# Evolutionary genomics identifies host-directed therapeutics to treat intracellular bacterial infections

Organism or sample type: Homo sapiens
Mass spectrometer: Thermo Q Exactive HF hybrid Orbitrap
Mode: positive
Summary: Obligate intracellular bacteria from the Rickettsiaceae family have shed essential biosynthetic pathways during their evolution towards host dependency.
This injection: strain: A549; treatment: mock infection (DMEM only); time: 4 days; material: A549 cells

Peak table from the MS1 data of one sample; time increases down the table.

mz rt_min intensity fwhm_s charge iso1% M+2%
826.7134 8.12 3.3e6 5 1 53 13
894.6921 8.12 2.2e6 12 1 57 -
658.6114 8.14 5.4e6 5 1 41 10
1354.2553 8.14 1.4e6 5 1 125 55
646.6499 8.14 1.0e6 5 1 53 -
618.6188 8.14 5.8e6 5 1 41 -
723.7338 8.14 2.5e6 5 1 55 11
737.7496 8.14 2.5e6 6 1 54 14
753.7447 8.14 2.0e6 5 1 57 19
694.6831 8.14 2.0e6 5 1 56 10
846.6954 8.15 1.0e7 5 1 56 25
767.7604 8.15 2.8e6 5 1 52 17
724.6933 8.15 1.3e6 5 1 47 -
1324.2444 8.15 1.3e6 4 1 81 39
707.7391 8.15 1.0e6 5 1 67 18
739.7265 8.15 8.6e5 5 - - -
620.6345 8.16 3.4e6 6 1 49 11
956.7795 8.17 1.3e6 4 1 66 20
920.7085 8.17 4.7e6 6 1 62 -
924.7418 8.17 3.5e6 10 1 71 23
788.6513 8.17 1.1e6 9 1 50 17
721.7543 8.17 7.9e5 6 1 58 -
865.7145 8.18 3.3e6 5 1 59 17
923.7292 8.23 7.9e5 6 - - -
856.7236 8.26 3.9e6 6 1 56 17
1188.1073 8.26 3.0e6 5 1 86 35
878.7055 8.26 2.9e6 6 1 56 15
605.5483 8.27 6.2e6 5 1 43 -
583.5663 8.27 1.7e6 4 1 38 -
854.6633 8.27 1.1e6 6 1 53 -
1214.1230 8.28 1.4e6 5 1 84 35
609.5819 8.28 8.3e5 7 1 46 12
631.5640 8.29 2.1e6 8 1 44 11
673.5748 8.31 2.2e6 7 1 42 11
668.6191 8.31 1.4e6 8 1 50 10
647.5604 8.31 8.0e5 5 1 45 13
694.6347 8.35 4.1e6 8 1 50 12
699.5904 8.35 3.5e6 6 1 51 12
856.6787 8.35 3.2e6 6 1 59 19
878.6594 8.35 8.7e5 6 1 50 -
657.5800 8.37 9.4e5 6 1 50 -
720.6503 8.38 2.8e6 8 1 54 14
777.7809 8.38 2.6e6 5 1 48 16
852.6452 8.38 1.7e6 7 1 49 -
725.6053 8.38 1.4e6 6 1 48 14
734.7135 8.38 9.1e5 5 1 42 14
698.6423 8.39 6.3e6 5 1 53 12
763.7649 8.39 2.1e6 5 1 56 -
709.7520 8.39 1.3e6 5 - - -
662.6446 8.39 1.2e6 9 1 46 -
630.6167 8.39 8.3e5 5 1 55 -
830.6634 8.40 9.2e6 6 1 53 17
658.6496 8.40 4.3e6 5 1 53 -
862.7105 8.40 2.7e6 6 1 54 20
608.6342 8.41 7.0e6 5 1 47 10
695.7389 8.41 1.3e6 5 - - -
1348.2800 8.41 1.3e6 4 1 75 37
856.7164 8.42 4.8e6 6 1 58 -
840.7286 8.42 4.0e6 6 1 58 19
880.6776 8.43 1.4e6 5 1 67 -
459.3543 8.43 8.7e5 61 - - -
695.7029 8.43 8.6e5 6 - - -
660.6650 8.43 4.6e6 5 1 44 10
882.7313 8.43 4.3e6 6 1 58 -
264.2683 8.43 1.6e6 5 1 22 -
723.7327 8.44 2.0e6 6 1 58 14
912.7407 8.44 1.2e6 6 - - -
860.7066 8.44 9.3e5 5 1 61 -
737.7489 8.45 1.0e7 6 1 51 14
1322.2641 8.45 6.2e6 5 1 88 50
708.6978 8.45 4.5e6 6 1 45 -
680.6549 8.45 1.7e6 5 1 46 -
1300.2827 8.45 1.4e6 4 1 83 45
747.7700 8.45 1.1e6 6 1 50 -
771.7187 8.45 8.1e5 6 1 37 21
688.6003 8.46 1.9e6 5 1 42 13
694.6822 8.46 1.2e6 5 - - -
614.6237 8.46 9.8e5 5 1 47 19
761.7857 8.46 9.7e5 6 - - -
702.6367 8.46 8.7e5 5 1 43 14
721.7545 8.48 5.5e6 11 1 56 13
735.7702 8.48 5.2e6 11 1 49 -
1030.8053 8.48 8.0e5 8 1 83 -
858.7308 8.49 3.4e6 8 1 61 16
656.6316 8.49 2.4e6 12 1 52 -
692.7030 8.49 1.3e6 5 1 41 -
886.7217 8.50 1.4e6 7 1 64 21
884.7457 8.51 2.3e6 9 1 57 -
800.7166 8.53 1.9e6 5 1 52 17
832.7156 8.53 1.2e6 6 1 55 21
699.5960 8.54 2.5e6 6 1 45 -
786.7009 8.54 1.9e6 5 1 53 18
721.5784 8.54 1.0e6 6 1 46 16
980.2790 8.54 1.8e6 4 1 91 85
814.6687 8.62 1.1e6 7 1 53 16
652.6616 8.65 1.4e6 6 1 48 12
812.6555 8.71 2.4e6 5 1 60 -
622.6503 8.71 2.7e6 5 1 46 -
709.7546 8.72 8.0e5 5 1 57 -
926.7579 8.74 3.4e6 7 1 63 20
